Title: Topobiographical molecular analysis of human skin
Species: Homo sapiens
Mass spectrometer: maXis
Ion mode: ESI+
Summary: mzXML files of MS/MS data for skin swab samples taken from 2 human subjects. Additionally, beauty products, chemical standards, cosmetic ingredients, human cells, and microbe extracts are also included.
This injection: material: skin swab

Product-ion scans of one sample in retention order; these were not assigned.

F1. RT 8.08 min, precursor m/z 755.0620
755.055 358
753.082 206
752.571 462
752.076 999
751.572 519
744.043 69
743.062 78
713.660 81
445.319 66
407.164 83
233.175 69
231.197 179
117.091 149
99.081 66

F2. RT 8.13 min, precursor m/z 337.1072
337.105 999
249.914 39
226.218 45
117.075 39

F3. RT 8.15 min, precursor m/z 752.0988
743.056 463
737.488 333
728.985 391
438.344 333
429.280 333
381.924 376
371.238 376
369.264 333
365.138 536
231.197 463
175.131 333
173.156 999
117.092 550
115.110 826

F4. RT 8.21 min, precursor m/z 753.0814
753.072 249
751.574 999
751.387 73
749.580 91
466.337 73
371.234 100
298.749 85
255.165 73
243.177 76
233.172 158
231.194 118
176.139 82
173.152 197
117.093 173

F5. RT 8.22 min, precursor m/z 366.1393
366.140 999
304.908 138
304.280 175
243.098 262
215.184 153
205.192 138

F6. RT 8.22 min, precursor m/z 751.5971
743.566 847
624.729 456
369.263 456
365.136 629
330.242 478
302.223 500
243.171 456
241.197 999
231.204 478
176.138 521
175.132 977
173.155 781
123.939 586
115.112 825

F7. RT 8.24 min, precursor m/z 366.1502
282.847 549
244.098 450
243.101 999
176.080 475
141.118 475
119.084 475
107.971 549

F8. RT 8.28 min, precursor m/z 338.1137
338.109 999
131.978 338

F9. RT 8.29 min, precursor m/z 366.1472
364.259 782
281.101 999

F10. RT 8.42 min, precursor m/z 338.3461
328.759 513
321.310 999
316.865 621
282.279 729
248.079 513
220.130 594
212.203 513
209.194 675
127.151 675
121.100 513
114.094 675
111.083 567
109.100 540
95.086 594

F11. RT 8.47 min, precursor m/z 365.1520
244.102 583
243.096 999
243.057 666
231.061 527
107.969 694

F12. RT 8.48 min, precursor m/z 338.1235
336.318 791
289.878 791
255.902 874
252.874 916
250.903 957
184.894 791
182.090 957
127.110 999
107.966 749

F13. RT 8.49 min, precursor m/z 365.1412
321.065 638
267.824 527
264.856 527
244.099 527
243.098 999
194.951 555
181.948 638
170.960 694
143.988 583

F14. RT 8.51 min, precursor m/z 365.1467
278.079 999
192.866 791
141.115 624
129.987 999

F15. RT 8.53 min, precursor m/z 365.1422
243.094 825
129.991 999

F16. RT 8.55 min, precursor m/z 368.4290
368.425 999
366.139 387
324.325 41
317.222 90
252.868 64
251.028 55
196.863 70
129.984 58

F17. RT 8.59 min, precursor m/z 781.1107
398.929 271
388.311 382
379.287 345
376.851 284
335.826 321
291.213 284
289.239 284
251.182 271
233.175 456
231.193 481
173.154 284
133.081 321
117.089 555
115.110 999

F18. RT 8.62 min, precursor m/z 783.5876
781.732 66
781.596 443
781.094 999
780.592 583
772.061 64
483.350 66
365.144 79
297.243 69
241.203 74
233.175 82
231.198 79
175.132 76
173.152 184
117.090 61

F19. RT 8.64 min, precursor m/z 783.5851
781.598 578
781.094 934
780.591 999
774.900 59
482.376 69
365.138 65
299.244 55
269.718 67
233.174 114
231.196 94
175.128 63
173.154 138
117.091 114
115.113 83

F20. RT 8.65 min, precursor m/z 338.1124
321.311 863
234.157 999
212.194 863
202.866 863
170.960 953
107.047 863
106.946 953

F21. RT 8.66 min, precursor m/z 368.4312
366.135 999
365.128 101
352.384 156
324.322 148
257.083 148
244.093 180
243.205 203
201.117 148

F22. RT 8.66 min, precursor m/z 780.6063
775.564 486
772.076 500
561.395 378
485.349 364
347.280 351
337.104 324
234.176 472
233.178 607
231.187 351
175.128 445
173.153 999
145.121 337
117.090 971
115.112 769

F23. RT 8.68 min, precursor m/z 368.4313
368.427 999
366.137 190
365.140 27
353.340 35
324.326 53
317.218 34
284.815 30
243.941 35
235.046 35
165.100 39
143.002 34
107.965 35

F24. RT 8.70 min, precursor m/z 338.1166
299.179 999

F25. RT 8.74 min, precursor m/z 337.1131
335.222 999
257.250 791
151.092 916

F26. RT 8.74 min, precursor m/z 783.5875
783.577 733
781.599 368
781.098 999
780.596 553
429.280 66
369.262 40
241.201 45
231.197 85
185.124 38
175.135 47
173.156 144
159.134 38
117.092 56
115.112 87

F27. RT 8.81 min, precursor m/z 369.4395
367.139 999
285.834 897
95.088 538

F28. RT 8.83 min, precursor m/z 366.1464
366.142 999
107.964 82

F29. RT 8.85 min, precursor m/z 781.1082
772.576 209
772.094 314
366.142 235
365.137 314
327.757 189
291.213 222
243.177 189
233.174 503
231.196 536
175.133 281
174.160 235
173.155 999
117.091 483
115.112 510

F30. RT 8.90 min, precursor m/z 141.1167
141.114 999
118.967 49
113.090 87
112.086 424
102.957 62
